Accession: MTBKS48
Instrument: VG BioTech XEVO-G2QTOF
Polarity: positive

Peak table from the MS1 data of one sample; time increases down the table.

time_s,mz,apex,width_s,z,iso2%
352,169.977,7.7e2,4,-,-
352,182.986,5.3e2,4,-,-
352,130.965,4.9e2,2,-,-
352,112.021,3.9e2,1,-,-
352,234.193,4.7e2,1,-,-
353,130.048,3.9e2,1,-,-
353,154.991,5.2e2,13,-,-
355,186.956,8.3e2,2,-,-
355,112.018,4.5e2,1,-,-
356,171.992,4.2e2,1,-,-
356,169.978,8.9e2,1,-,-
358,139.989,3.5e2,4,-,-
359,184.984,3.4e2,1,-,-
359,112.019,4.2e2,1,-,-
360,182.986,5.7e2,2,-,-
360,184.986,3.6e2,4,-,-
361,339.217,9.1e2,1,-,-
362,171.993,3.7e2,2,-,-
362,600.295,6.9e2,2,-,-
362,112.018,4.6e2,1,-,-
363,199.986,3.8e2,1,-,-
363,321.212,3.9e2,1,-,-
363,154.990,4.8e2,1,-,-
363,233.188,5.1e2,2,-,-
363,182.984,4.7e2,2,-,-
363,186.956,9.5e2,7,-,-
364,128.951,5.2e2,1,-,-
364,233.192,4.7e2,1,-,-
364,182.988,4.5e2,4,-,-
364,112.017,4.3e2,1,-,-
364,186.958,7.4e2,1,-,-
364,171.992,3.4e2,1,-,-
365,110.022,4.2e2,2,-,-
365,139.988,4.7e2,3,-,-
365,155.109,4.1e2,0,-,-
366,112.017,4.3e2,1,-,-
366,154.991,5.3e2,4,-,-
366,163.039,3.7e2,2,-,-
367,202.052,6.8e2,2,-,-
369,154.989,5.6e2,1,-,-
369,139.112,4.6e2,2,-,-
369,112.020,3.5e2,3,-,-
369,169.977,7.9e2,5,-,-
369,89.507,3.4e2,1,-,-
370,182.985,5.9e2,7,-,-
371,169.977,6.9e2,1,-,-
372,112.018,3.6e2,1,-,-
373,169.979,6.8e2,4,-,-
373,226.181,9.4e2,3,-,-
374,182.986,4.7e2,5,-,-
374,226.176,6.7e2,1,-,-
374,154.993,3.5e2,2,-,-
376,171.993,3.4e2,3,-,-
377,154.990,5.4e2,2,-,-
377,110.018,4.4e2,1,-,-
378,283.178,4.6e2,1,-,-
378,154.994,3.9e2,0,-,-
379,169.977,6.9e2,4,-,-
379,110.020,5.7e2,4,-,-
379,185.107,8.0e2,3,-,-
379,184.099,7.0e2,3,-,-
379,232.135,5.8e2,1,-,-
379,268.192,4.1e2,1,-,-
379,202.125,8.2e2,0,-,-
379,283.178,6.3e2,2,1,-
379,267.186,9.4e2,3,-,-
379,283.183,8.2e2,1,-,-
380,112.018,3.6e2,2,-,-
380,182.983,4.9e2,2,-,-
380,111.021,7.2e2,1,-,-
380,268.191,4.8e2,1,-,-
380,130.964,3.4e2,1,-,-
381,130.968,5.7e2,2,-,-
381,270.208,3.3e2,1,-,-
381,600.286,5.7e2,0,-,-
381,267.184,4.9e2,1,-,-
381,349.236,5.8e2,1,-,-
381,600.302,4.6e2,1,-,-
382,182.985,6.9e2,4,-,-
382,600.297,4.9e2,1,-,-
382,139.986,3.3e2,1,-,-
383,349.236,7.6e2,2,-,-
383,169.981,6.2e2,3,-,-
383,171.994,3.6e2,2,-,-
384,112.018,5.4e2,1,-,-
384,128.949,5.1e2,2,-,-
385,154.990,5.3e2,1,-,-
385,220.082,8.9e2,2,-,-
385,171.150,5.2e2,2,-,-
385,139.988,3.8e2,2,-,-
386,112.019,3.9e2,1,-,-
386,130.050,3.8e2,1,-,-
386,171.146,4.1e2,1,-,-
387,113.965,3.5e2,0,-,-
388,169.977,7.6e2,11,-,-
389,141.982,3.4e2,1,-,-
390,279.093,3.6e2,1,-,-
391,186.955,7.3e2,1,-,-
391,169.975,5.8e2,1,-,-
392,112.017,4.0e2,1,-,-
